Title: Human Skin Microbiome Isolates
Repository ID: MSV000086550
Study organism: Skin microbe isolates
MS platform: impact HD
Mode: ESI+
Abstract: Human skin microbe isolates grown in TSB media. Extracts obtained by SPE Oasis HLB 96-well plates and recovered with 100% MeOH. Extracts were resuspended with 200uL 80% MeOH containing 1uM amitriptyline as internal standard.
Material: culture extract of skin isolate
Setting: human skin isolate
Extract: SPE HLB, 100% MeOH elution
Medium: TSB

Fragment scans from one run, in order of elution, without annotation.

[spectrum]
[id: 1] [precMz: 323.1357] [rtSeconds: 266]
No.,M/Z,rel. int.
1,121.0043,5
2,123.0874,6
3,129.0752,5
4,130.9755,14
5,148.9898,7
6,167.0004,8
7,197.1114,6
8,205.0209,5
9,211.1225,13
10,215.1725,5
11,225.0331,5
12,228.9609,7
13,233.0221,5
14,251.1080,52
15,252.1141,5
16,321.2025,5
17,323.1349,100

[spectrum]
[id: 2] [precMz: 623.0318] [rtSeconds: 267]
No.,M/Z,rel. int.
1,269.9235,5
2,287.9353,4
3,289.9306,8
4,290.9147,4
5,291.9252,5
6,329.9471,4
7,331.9425,11
8,351.9507,8
9,353.9459,6
10,393.9636,23
11,395.9594,4
12,413.9703,15
13,415.9668,14
14,455.9822,19
15,457.9788,6
16,475.9903,21
17,477.9858,40
18,478.9843,5
19,540.0037,100
20,541.0058,10
21,558.0146,34
22,621.4177,11
23,623.0315,94

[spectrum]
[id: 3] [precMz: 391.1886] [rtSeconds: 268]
No.,M/Z,rel. int.
1,126.9944,3
2,154.9930,7
3,181.0470,3
4,195.0300,4
5,195.0642,4
6,210.0531,3
7,211.0608,34
8,212.0635,5
9,227.0554,9
10,279.0553,3
11,303.0941,3
12,318.1173,9
13,319.1202,4
14,335.1239,21
15,336.1243,5
16,359.1585,45
17,360.1611,11
18,374.1833,83
19,375.1864,25
20,376.1839,6
21,389.2145,6
22,391.1882,100

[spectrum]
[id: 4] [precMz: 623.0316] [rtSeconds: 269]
No.,M/Z,rel. int.
1,269.9229,4
2,287.9358,4
3,289.9309,6
4,290.9154,4
5,291.9270,5
6,329.9484,4
7,331.9447,12
8,351.9512,9
9,352.9370,4
10,353.9482,5
11,373.9552,4
12,393.9639,22
13,395.9586,4
14,413.9701,15
15,415.9658,13
16,455.9839,21
17,457.9786,6
18,475.9896,24
19,477.9842,37
20,540.0037,100
21,541.0077,10
22,558.0155,30
23,621.4183,6
24,623.0315,96

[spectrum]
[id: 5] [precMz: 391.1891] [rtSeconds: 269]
No.,M/Z,rel. int.
1,126.9955,5
2,130.9741,4
3,148.9880,3
4,152.9785,3
5,154.9939,7
6,195.0648,3
7,210.0526,4
8,211.0601,30
9,212.0642,7
10,227.0578,9
11,303.0930,3
12,318.1160,10
13,319.1223,3
14,335.1214,20
15,336.1267,5
16,359.1599,39
17,360.1612,10
18,361.1575,3
19,374.1832,89
20,375.1852,21
21,376.1851,7
22,389.2130,10
23,391.1879,100

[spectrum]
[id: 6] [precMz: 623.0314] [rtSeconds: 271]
No.,M/Z,rel. int.
1,125.9641,4
2,269.9235,5
3,287.9352,5
4,289.9299,7
5,290.9145,4
6,291.9258,4
7,311.9367,4
8,329.9468,4
9,331.9438,13
10,333.9383,5
11,351.9503,10
12,353.9462,4
13,373.9569,4
14,393.9627,24
15,395.9599,4
16,413.9707,15
17,415.9665,15
18,455.9825,20
19,457.9763,6
20,475.9895,21
21,477.9850,39
22,478.9820,4
23,540.0032,100
24,541.0065,11
25,558.0148,34
26,623.0310,91

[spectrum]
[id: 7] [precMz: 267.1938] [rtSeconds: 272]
No.,M/Z,rel. int.
1,70.0304,22
2,84.0486,36
3,93.0381,7
4,95.0297,9
5,96.0493,8
6,112.0562,15
7,115.0590,9
8,121.0749,12
9,128.0914,38
10,129.0741,11
11,130.9744,50
12,138.1028,16
13,141.0933,14
14,148.9888,57
15,153.1143,8
16,156.1174,9
17,166.9986,22
18,176.9848,45
19,181.1117,22
20,194.9971,19
21,197.1568,36
22,198.1408,100
23,199.1477,10
24,215.1660,22
25,216.1676,9
26,225.1542,12
27,248.1957,17
28,249.1289,7

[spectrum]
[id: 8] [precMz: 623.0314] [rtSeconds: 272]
No.,M/Z,rel. int.
1,125.9649,5
2,289.9326,7
3,290.9134,5
4,331.9435,10
5,351.9508,9
6,353.9481,5
7,393.9627,23
8,413.9691,15
9,415.9647,15
10,455.9817,20
11,457.9789,7
12,475.9894,24
13,477.9851,37
14,540.0031,99
15,541.0062,10
16,558.0139,31
17,623.0315,100

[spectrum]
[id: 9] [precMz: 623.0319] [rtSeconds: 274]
No.,M/Z,rel. int.
1,289.9311,5
2,290.9148,4
3,331.9438,10
4,351.9511,9
5,353.9467,5
6,393.9637,21
7,413.9712,13
8,415.9665,13
9,455.9818,18
10,457.9759,6
11,475.9892,21
12,477.9854,38
13,478.9852,4
14,540.0038,100
15,541.0040,11
16,558.0148,30
17,623.0321,100

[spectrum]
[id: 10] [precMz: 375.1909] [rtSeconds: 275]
No.,M/Z,rel. int.
1,154.9926,5
2,179.0317,8
3,195.0640,4
4,211.0608,19
5,212.0646,3
6,287.0979,3
7,302.1223,6
8,319.1257,11
9,343.1634,61
10,344.1664,16
11,345.1644,4
12,358.1874,94
13,359.1908,27
14,360.1871,6
15,375.1906,100

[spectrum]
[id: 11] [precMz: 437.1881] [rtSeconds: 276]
No.,M/Z,rel. int.
1,397.1737,100
2,398.1770,23
3,399.1763,4
4,415.1838,20
5,416.1870,5
6,437.1884,59

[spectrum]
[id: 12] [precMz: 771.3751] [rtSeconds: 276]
No.,M/Z,rel. int.
1,397.1737,100
2,398.1776,25
3,399.1740,6
4,415.1852,23
5,416.1870,5

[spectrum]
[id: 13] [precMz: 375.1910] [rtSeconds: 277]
No.,M/Z,rel. int.
1,154.9926,4
2,179.0314,7
3,195.0645,4
4,211.0607,18
5,212.0647,3
6,287.0970,3
7,302.1217,6
8,319.1254,10
9,343.1634,55
10,344.1671,16
11,345.1643,3
12,358.1874,88
13,359.1909,25
14,360.1878,6
15,375.1906,100

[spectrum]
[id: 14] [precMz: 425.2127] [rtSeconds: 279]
No.,M/Z,rel. int.
1,130.9754,6
2,148.9877,4
3,167.0388,7
4,185.0506,20
5,195.0360,3
6,213.0481,17
7,214.0503,3
8,248.1027,10
9,249.1053,3
10,266.1146,100
11,267.1176,19
12,280.1310,6
13,294.1119,5

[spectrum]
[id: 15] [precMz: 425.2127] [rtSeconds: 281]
No.,M/Z,rel. int.
1,130.9758,6
2,148.9880,5
3,167.0380,8
4,185.0507,21
5,195.0364,4
6,213.0484,17
7,214.0511,3
8,248.1033,8
9,266.1149,100
10,267.1170,20
11,280.1307,7
12,294.1110,4

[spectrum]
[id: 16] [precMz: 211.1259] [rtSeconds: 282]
No.,M/Z,rel. int.
1,70.0304,75
2,71.0321,5
3,72.0093,12
4,86.0653,38
5,92.9893,8
6,98.0294,74
7,99.0364,6
8,111.9993,7
9,114.0631,32
10,127.0608,14
11,130.9767,7
12,138.1031,74
13,139.1053,6
14,144.0696,5
15,148.9884,7
16,152.0475,6
17,153.0410,6
18,154.0502,100
19,155.1309,16
20,166.0995,9
21,179.0820,5
22,183.1282,32
23,185.0546,7
24,194.1009,12
25,209.1094,6
26,209.1355,14
27,211.1262,51

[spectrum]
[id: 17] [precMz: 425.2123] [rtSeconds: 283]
No.,M/Z,rel. int.
1,70.0297,5
2,84.0494,6
3,112.9633,16
4,120.0547,5
5,125.9604,6
6,130.9756,100
7,134.9681,6
8,148.9887,49
9,150.9828,5
10,155.0588,6
11,167.0019,31
12,184.9660,7
13,185.0512,12
14,195.0372,7
15,211.1224,5
16,213.0502,9
17,248.1047,6
18,266.1134,13
19,267.1221,5
20,280.1311,35
21,281.1377,5
22,289.9316,6
23,331.9441,15
24,389.1373,5
25,393.9635,13
26,413.9686,6
27,415.9673,7
28,423.2635,5

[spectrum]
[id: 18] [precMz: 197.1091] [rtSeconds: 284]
No.,M/Z,rel. int.
1,70.0300,31
2,72.0466,12
3,77.0049,17
4,80.9993,4
5,91.0229,34
6,95.0208,9
7,98.0295,32
8,100.0465,10
9,105.0042,100
10,106.0078,8
11,109.0395,4
12,112.0014,8
13,119.0222,58
14,124.0858,23
15,125.0867,4
16,126.0150,4
17,137.0437,5
18,152.0831,6
19,153.0416,9
20,154.0508,65
21,155.0552,4
22,169.1122,28
23,180.0796,3
24,195.0934,4
25,197.1091,34

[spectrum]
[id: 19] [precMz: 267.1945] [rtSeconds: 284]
No.,M/Z,rel. int.
1,70.0306,15
2,83.0526,7
3,84.0479,45
4,93.0387,8
5,95.0287,7
6,98.9464,7
7,112.0592,16
8,115.0582,17
9,128.0920,36
10,130.9751,89
11,138.1019,16
12,140.0578,11
13,141.0974,11
14,148.9888,68
15,153.1139,10
16,156.1165,12
17,167.0015,30
18,176.9865,58
19,181.1142,37
20,185.0112,8
21,194.9975,21
22,197.1586,22
23,198.1411,100
24,199.1503,9
25,215.1700,33
26,225.1542,7
27,248.1961,12
28,265.1668,8

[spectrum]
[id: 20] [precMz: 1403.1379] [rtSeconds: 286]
No.,M/Z,rel. int.
1,211.0525,12
2,228.0798,3
3,279.1548,8
4,281.1164,25
5,286.1406,4
6,309.1115,70
7,310.1197,11
8,358.1292,4
9,376.1459,3
10,389.1373,6
11,440.2116,100
12,441.2161,22
13,447.1917,4
14,536.2151,10
15,649.3041,3
16,667.3116,7
17,1403.1349,5

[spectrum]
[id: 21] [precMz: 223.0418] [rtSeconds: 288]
No.,M/Z,rel. int.
1,91.0230,16
2,98.9451,12
3,107.0196,10
4,130.9767,19
5,148.9896,21
6,150.9985,9
7,167.0041,12
8,169.0108,10
9,190.9820,50
10,191.9821,12
11,207.0134,48
12,208.0123,10
13,208.9919,100
14,209.9938,10

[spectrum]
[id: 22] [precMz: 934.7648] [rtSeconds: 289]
No.,M/Z,rel. int.
1,86.0641,33
2,120.0538,23
3,127.0251,25
4,155.0233,18
5,171.0539,9
6,172.0507,100
7,185.1086,51
8,186.1125,16
9,189.0676,12
10,189.1036,76
11,190.1084,15
12,198.0676,14
13,213.1055,64
14,214.1049,11
15,217.0647,14
16,226.0665,8
17,243.0934,49
18,253.0999,13
19,269.1127,26
20,271.1143,17
21,274.0904,9
22,288.1424,46
23,289.1471,12
24,297.1088,16
25,310.1270,19
26,314.1323,11
27,400.1232,15
28,934.7609,11

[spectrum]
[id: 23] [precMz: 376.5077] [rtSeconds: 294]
No.,M/Z,rel. int.
1,109.0708,3
2,112.9650,3
3,120.0535,5
4,129.0782,3
5,130.9761,18
6,148.9881,12
7,184.9693,3
8,223.0302,9
9,255.2174,100
10,256.2202,14
11,374.3149,11

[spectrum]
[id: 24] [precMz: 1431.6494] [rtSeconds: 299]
No.,M/Z,rel. int.
1,211.0543,5
2,281.1141,11
3,282.1162,6
4,309.1143,64
5,310.1128,9
6,358.1418,4
7,389.1377,5
8,440.2116,100
9,441.2154,34
10,447.1831,5
11,536.2162,9
12,616.2896,10
13,617.2972,10
14,650.2872,4
15,667.3108,8
16,1086.4821,4

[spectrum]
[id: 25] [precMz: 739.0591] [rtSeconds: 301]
No.,M/Z,rel. int.
1,86.0646,9
2,102.0251,4
3,115.0082,10
4,120.0529,6
5,136.0520,7
6,201.1060,5
7,243.1206,6
8,245.0590,5
9,245.1173,8
10,265.1033,4
11,273.1129,26
12,274.1147,3
13,293.1021,5
14,358.1526,5
15,402.1653,6
16,422.1524,5
17,458.3027,3
18,499.1808,7
19,517.1962,6
20,644.0089,100
21,645.0146,14
22,646.0370,3
23,647.3937,3
24,699.4882,4
25,711.4094,5

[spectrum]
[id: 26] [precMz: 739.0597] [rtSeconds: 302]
No.,M/Z,rel. int.
1,86.0643,9
2,115.0079,11
3,120.0533,3
4,136.0504,10
5,150.9855,3
6,243.1154,4
7,245.0610,3
8,245.1128,3
9,265.1068,6
10,273.1117,14
11,274.1205,3
12,293.1009,4
13,358.1516,4
14,407.1739,3
15,517.1949,4
16,644.0125,100
17,645.0089,14
18,735.4870,9
19,736.4894,6

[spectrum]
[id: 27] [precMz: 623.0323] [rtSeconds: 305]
No.,M/Z,rel. int.
1,125.9648,4
2,269.9222,5
3,287.9344,4
4,289.9309,8
5,291.9261,4
6,329.9478,4
7,331.9442,12
8,333.9393,4
9,349.9558,4
10,351.9512,8
11,353.9464,5
12,373.9562,5
13,393.9631,23
14,395.9584,5
15,413.9714,11
16,415.9672,14
17,455.9820,18
18,457.9792,6
19,475.9896,21
20,477.9852,36
21,478.9854,4
22,540.0031,100
23,541.0066,9
24,558.0143,30
25,623.0312,86

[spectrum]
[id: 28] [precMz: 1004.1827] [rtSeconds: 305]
No.,M/Z,rel. int.
1,212.0858,11
2,247.0887,5
3,327.1200,17
4,328.1201,3
5,344.1469,100
6,345.1500,13
7,362.0950,6
8,481.1721,4
9,509.1681,9
10,608.2366,4
11,609.2397,3
12,644.2615,11

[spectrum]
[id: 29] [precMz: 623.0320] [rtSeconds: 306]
No.,M/Z,rel. int.
1,125.9647,4
2,269.9237,5
3,287.9358,4
4,289.9311,7
5,290.9156,4
6,291.9261,4
7,311.9372,4
8,331.9439,14
9,333.9378,4
10,351.9511,11
11,353.9465,5
12,373.9573,4
13,393.9637,22
14,395.9590,4
15,413.9699,14
16,415.9665,15
17,455.9833,20
18,457.9779,7
19,475.9900,23
20,477.9854,42
21,540.0037,100
22,541.0049,10
23,558.0149,34
24,620.3811,4
25,623.0310,92

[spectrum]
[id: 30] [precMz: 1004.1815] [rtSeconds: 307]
No.,M/Z,rel. int.
1,120.0535,3
2,212.0849,15
3,230.0600,3
4,247.0892,10
5,326.1357,4
6,327.1189,15
7,328.1190,3
8,344.0826,4
9,344.1467,100
10,345.1505,16
11,362.0976,5
12,481.1681,3
13,509.1639,8
14,608.2436,6
15,644.2625,7
16,743.3347,4
